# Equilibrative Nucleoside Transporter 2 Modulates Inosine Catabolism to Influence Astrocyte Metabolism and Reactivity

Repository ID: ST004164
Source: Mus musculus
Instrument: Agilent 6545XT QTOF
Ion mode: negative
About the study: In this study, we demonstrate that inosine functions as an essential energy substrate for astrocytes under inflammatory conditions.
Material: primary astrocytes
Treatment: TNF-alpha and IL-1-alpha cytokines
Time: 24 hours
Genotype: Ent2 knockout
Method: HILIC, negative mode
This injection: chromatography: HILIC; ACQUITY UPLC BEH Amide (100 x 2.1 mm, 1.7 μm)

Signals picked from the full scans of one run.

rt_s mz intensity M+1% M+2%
178 271.0 2.1e3 - -
179 181.1 4.1e2 - -
180 237.1 1.2e3 - -
181 128.0 5.2e3 6 -
182 124.0 1.3e5 2 3
182 80.0 5.3e4 1 3
182 249.0 3.7e3 - -
184 146.0 4.8e2 - -
186 201.0 8.7e2 - -
187 114.1 1.2e3 - -
187 181.1 8.0e2 - -
188 217.0 1.1e3 - -
188 206.0 4.1e2 - -
191 173.0 8.9e2 - -
191 187.1 7.8e2 - -
191 154.9 7.1e2 - -
191 67.0 6.1e2 - -
192 77.0 2.2e3 - -
192 135.0 5.3e2 - -
195 119.0 3.6e3 - -
195 350.9 8.1e2 - -
195 448.8 5.6e2 - -
195 392.9 2.8e3 - -
195 294.9 1.8e3 - -
195 159.0 8.0e2 - -
195 546.8 6.2e2 - -
196 141.0 3.0e3 - -
196 490.9 1.9e3 - -
196 394.9 9.3e2 - -
196 644.8 7.8e2 - -
196 742.8 7.0e2 - -
196 492.9 6.1e2 - -
196 115.0 1.6e3 - -
196 590.8 1.6e3 - -
196 842.7 4.8e2 - -
197 588.8 4.0e3 10 -
197 508.9 1.5e3 - -
197 312.9 6.2e2 - -
197 840.7 6.0e2 - -
197 938.7 4.5e2 - -
197 408.9 4.9e3 - -
197 506.9 4.1e3 10 -
197 410.9 1.2e3 - -
197 854.7 4.3e2 82 -
198 686.8 6.2e3 10 -
198 310.9 3.2e3 - -
198 688.8 2.9e3 12 -
198 784.8 5.2e3 14 -
198 786.8 2.6e3 - -
199 788.8 6.2e2 - -
199 882.8 3.6e3 19 -
199 982.7 3.0e3 - -
199 984.7 8.1e2 - -
199 1082.7 5.4e2 - -
200 884.8 2.1e3 19 -
200 606.9 1.0e3 - -
200 980.7 4.0e3 22 -
200 604.9 2.6e3 - -
201 143.0 5.4e2 - -
201 159.0 1.9e4 - -
201 1176.7 9.1e2 41 -
201 690.8 5.7e2 - -
202 1078.7 1.6e3 34 -
202 1080.7 1.5e3 24 -
202 1274.7 5.2e2 - -
202 886.8 5.8e2 - -
203 983.7 6.1e2 - -
203 59.0 1.8e5 - -
203 1178.7 9.2e2 - -
204 1010.8 4.3e2 - -
204 646.9 5.3e4 8 -
204 744.9 3.5e4 - -
204 159.0 1.8e4 - -
205 157.0 4.0e5 - -
205 650.9 2.0e3 - -
205 1276.7 5.7e2 - -
206 648.9 1.8e4 - -
206 842.8 1.7e4 - -
206 941.8 1.4e3 - -
206 1059.7 5.4e2 - -
206 1039.8 1.1e3 - -
208 746.8 1.5e4 - -
208 846.8 1.6e3 - -
208 552.9 1.2e3 - -
209 158.0 1.1e4 - -
209 844.8 9.6e3 - -
209 748.8 2.0e3 - -
209 745.9 3.2e3 - -
209 257.0 3.0e3 - -
210 842.8 1.9e4 12 -
210 354.9 1.5e4 6 -
210 452.9 2.1e4 7 -
211 255.0 2.7e4 5 -
211 944.8 1.1e3 - -
211 943.8 9.5e2 - -
211 990.8 4.6e2 - -
211 1187.7 4.1e2 - -
212 353.9 4.9e3 - -
212 845.8 1.2e3 - -
212 1088.8 4.6e2 - -
212 1138.8 1.3e3 - -
212 1041.8 6.6e2 - -
213 454.9 1.6e3 - -
213 160.0 6.6e2 - -
213 1236.7 1.0e3 - -
213 1234.7 7.0e2 97 -
213 1186.7 4.4e2 - -
214 450.9 1.1e5 6 -
214 940.8 7.9e3 - -
214 942.8 5.2e3 - -
214 1038.8 3.2e3 - -
214 1040.8 2.5e3 - -
214 1139.8 4.7e2 80 -
214 1284.7 4.6e2 94 -
214 1207.7 4.5e2 - -
214 352.9 1.1e5 - -
214 548.9 4.8e4 7 25
214 60.0 2.7e3 - -
214 1136.8 1.2e3 65 -
214 356.9 8.6e2 - -
214 61.0 5.8e2 - -
214 1089.8 4.6e2 - -
215 1334.7 6.3e2 - -
215 1237.7 4.3e2 - -
220 88.0 1.5e3 - -
220 64.0 4.9e2 - -
220 143.0 4.1e2 - -
220 108.0 6.5e2 - -
220 768.8 5.9e2 - -
220 228.0 5.9e2 - -
221 866.8 6.4e2 - -
221 1120.8 4.4e2 - -
221 630.9 1.4e4 9 26
221 728.9 1.0e4 11 -
221 826.9 5.9e3 14 -
221 924.8 2.4e3 25 -
221 1022.8 1.1e3 35 -
221 964.8 6.6e2 - -
221 1062.7 4.3e2 - -
222 434.9 3.8e4 6 13
222 337.0 3.3e4 6 8
222 239.0 1.9e4 4 5
222 532.9 1.7e4 7 19
222 810.9 4.6e3 - -
222 908.9 1.8e3 - -
222 812.9 1.8e3 - -
222 1006.8 1.1e3 - -
222 670.8 8.3e2 - -
222 572.9 6.7e2 - -
222 392.9 5.3e2 - -
222 295.0 4.3e2 - -
222 419.0 3.7e4 7 9
222 516.9 1.7e4 - -
222 614.9 1.2e4 10 21
222 696.9 9.5e3 - -
222 712.9 9.3e3 10 26
222 794.9 6.8e3 - -
222 518.9 2.3e3 - -
223 321.0 4.5e4 5 4
223 501.0 2.2e4 8 8
223 583.0 2.1e4 8 10
223 681.0 1.7e4 - -
223 599.0 1.4e4 - -
223 763.0 1.1e4 12 15
223 778.9 7.3e3 - -
223 683.0 2.5e3 - -
223 601.0 2.2e3 - -
223 1024.8 9.2e2 - -
223 403.0 6.7e4 5 4
223 485.0 4.0e4 8 4
223 665.0 2.5e4 10 10
223 747.0 1.8e4 11 -
223 926.9 2.1e3 23 26
223 1008.9 1.4e3 - -
223 950.9 8.4e2 - -
223 868.8 6.7e2 - -
223 1032.9 5.0e2 - -
224 141.0 8.6e5 3 -
224 223.0 9.4e4 - -
224 567.0 3.9e4 8 4
224 829.0 7.3e3 16 12
224 911.0 3.1e3 - -
224 993.0 2.1e3 31 -
224 1017.0 6.7e2 70 -
224 1090.9 5.0e2 - -
224 1099.0 4.4e2 - -
224 913.0 4.4e2 - -
224 1173.0 4.2e2 - -
224 305.0 2.1e5 4 1
224 649.0 5.0e4 9 5
224 731.0 3.6e4 11 5
224 813.0 1.4e4 14 7
224 1075.0 9.2e2 - -
224 1157.0 6.7e2 - -
224 1239.0 4.4e2 - -
225 387.0 2.7e5 6 1
225 469.0 1.3e5 7 1
225 551.0 8.6e4 8 -
225 633.0 7.6e4 9 2
225 715.0 4.8e4 11 2
225 797.0 1.5e4 13 -
225 895.0 5.5e3 20 -
225 977.0 3.2e3 26 12
225 961.0 2.3e3 19 -
225 1059.0 1.3e3 37 -
225 985.0 9.8e2 - -
225 1141.0 7.3e2 - -
225 1043.0 7.3e2 - -
225 1067.0 5.5e2 - -
225 1165.0 4.2e2 - -
225 879.0 4.3e3 20 -
225 224.0 3.2e3 18 -
225 657.0 2.1e3 15 -
225 821.0 1.4e3 - -
225 1001.0 1.1e3 29 -
225 903.0 7.8e2 - -
226 575.0 2.7e3 - -
226 755.0 2.0e3 18 -
226 493.0 2.0e3 - -
226 739.0 1.8e3 - -
226 837.0 1.8e3 18 -
226 919.0 1.5e3 - -
226 509.0 1.2e3 - -
226 1083.0 6.9e2 - -
226 127.0 5.4e2 - -
226 591.0 4.7e2 - -
226 345.0 4.5e3 - -
226 411.0 3.9e3 - -
226 329.0 3.4e3 - -
226 591.0 2.6e3 13 -
226 673.0 2.3e3 15 -
226 263.0 1.9e3 - -
226 427.0 1.8e3 - -
226 509.0 1.7e3 - -
226 770.9 1.3e3 - -
226 852.9 1.1e3 - -
226 934.9 1.0e3 33 -
226 97.0 6.6e2 - -
227 606.9 1.5e3 - -
227 525.0 9.7e2 - -
227 786.9 7.7e2 - -
227 704.9 6.5e2 - -
227 427.0 1.9e3 - -
227 247.0 1.5e3 - -
227 181.0 1.5e3 - -
227 622.9 8.0e2 - -
227 541.0 4.9e2 - -
228 99.0 2.4e3 - -
228 361.0 1.6e3 - -
228 524.9 1.2e3 - -
228 442.9 8.1e2 - -
228 540.9 6.8e2 - -
228 337.0 5.5e2 - -
228 157.0 6.6e3 - -
228 279.0 6.0e2 - -
229 345.0 1.6e3 - -
229 159.0 4.3e2 - -
229 360.9 1.0e3 - -
229 377.0 5.3e2 - -
230 119.0 6.4e3 8 -
230 221.0 5.6e2 - -
231 376.9 5.4e2 - -
232 278.9 6.8e2 - -
233 115.0 4.7e2 - -
233 195.1 6.6e2 - -
236 83.0 2.7e3 - -
236 167.0 9.0e2 - -
236 61.0 5.0e2 - -
237 85.0 8.3e2 - -
237 88.0 5.8e2 - -
239 98.9 2.7e4 - -
239 100.9 6.9e3 - -
240 183.0 1.1e3 - -
240 145.1 1.2e4 5 -
240 127.1 2.5e3 - -
240 128.0 7.5e2 - -
241 220.9 4.6e2 - -
243 74.0 1.6e3 - -
243 131.0 5.2e2 - -
244 104.0 3.4e3 - -
246 121.0 1.2e3 - -
246 77.0 7.7e2 - -
247 242.1 2.1e4 6 -
247 316.1 8.9e3 10 -
247 171.0 1.1e3 - -
247 168.0 5.8e2 - -
248 197.0 4.7e2 - -
248 99.0 8.9e2 - -
250 236.9 4.5e2 - -
251 85.0 2.9e4 - -
251 161.0 4.4e2 - -
253 167.0 6.3e2 - -
253 151.0 4.1e2 - -
253 85.0 4.2e4 3 -
253 129.0 3.2e3 - -
255 87.0 3.2e3 - -
255 131.0 7.7e2 - -
256 79.0 1.9e3 - -
256 140.0 1.1e3 - -
256 195.1 4.1e2 - -
256 214.0 9.9e3 5 -
257 83.0 2.2e3 - -
258 100.9 6.9e3 - -
260 320.1 9.5e2 - -
261 87.0 4.0e3 - -
262 179.1 7.5e4 4 1
262 161.0 4.2e3 8 -
262 359.1 1.5e3 - -
262 125.0 1.3e3 - -
262 99.0 1.1e3 - -
262 239.1 8.5e2 - -
265 98.9 2.6e4 - -
266 324.1 5.8e2 - -
266 146.0 5.7e2 - -
267 117.0 1.5e3 - -
268 73.0 9.8e3 - -
269 288.1 5.5e2 - -
269 129.0 8.4e2 - -
270 421.1 2.0e4 10 6
270 88.0 5.3e3 - -
270 174.0 5.2e3 7 -
270 306.1 4.6e3 9 -
270 130.1 4.1e3 - -
270 147.0 1.6e3 - -
270 115.0 1.0e3 - -
270 101.0 9.1e2 - -
270 103.0 8.5e2 - -
270 272.1 5.7e2 - -
270 419.1 4.0e3 16 -
270 85.0 1.0e3 - -
270 459.0 9.1e2 - -
272 331.1 8.4e2 - -
272 74.0 6.8e2 - -
272 102.1 3.8e4 3 -
272 146.0 3.1e4 4 -
272 128.0 6.2e3 6 -
272 184.0 2.3e3 - -
272 168.0 1.5e3 - -
272 315.1 5.8e2 - -
275 157.0 4.7e2 - -
275 61.0 4.6e2 - -
276 255.2 4.1e2 - -
276 307.1 1.1e3 - -
276 154.9 4.7e2 - -
278 72.0 5.2e2 - -
278 88.0 1.2e4 4 -
278 132.0 1.2e4 - -
279 170.0 8.9e2 - -
279 154.0 6.1e2 - -
280 115.0 7.2e3 4 -
280 89.0 2.2e3 - -
281 133.0 8.6e3 - -
281 71.0 6.4e3 5 -
281 73.0 4.3e3 - -
281 110.1 4.1e2 - -
281 225.1 2.6e3 - -
282 160.1 1.0e3 - -
283 116.1 4.4e2 - -
286 272.1 4.6e2 - -
288 247.1 4.1e2 - -
291 386.0 1.8e3 - -
292 79.0 3.3e3 - -
292 81.0 1.8e3 - -
293 434.1 4.1e2 - -
294 157.0 7.1e2 - -
298 141.0 8.6e2 - -
301 346.1 3.0e3 15 -
304 59.0 1.0e3 - -
306 197.0 5.7e2 - -
307 662.1 1.3e3 - -
307 644.0 1.2e3 - -
307 540.1 7.5e2 - -
307 628.1 5.3e2 - -
308 606.1 1.7e4 11 3
308 97.0 7.3e3 - -
308 80.0 1.1e3 - -
309 333.1 2.4e3 - -
309 121.0 2.1e3 - -
309 116.9 5.5e2 - -
312 77.0 4.5e3 8 -
312 157.0 5.7e2 - -
313 173.0 1.6e3 - -
313 154.9 1.4e3 - -
313 136.9 4.6e2 - -
314 95.0 1.1e3 - -
314 487.1 6.3e2 - -
314 119.0 2.2e3 - -
314 97.0 5.2e2 - -
315 323.0 1.2e4 8 -
315 190.0 1.3e3 - -
315 147.0 4.4e2 - -
316 401.0 1.1e3 - -
316 317.1 1.0e3 - -
316 613.1 5.3e2 - -
316 97.0 1.5e3 - -
316 248.0 1.1e3 - -
316 192.0 4.3e2 - -
317 79.0 7.2e4 - -
317 210.0 2.6e3 - -
317 232.0 1.0e3 - -
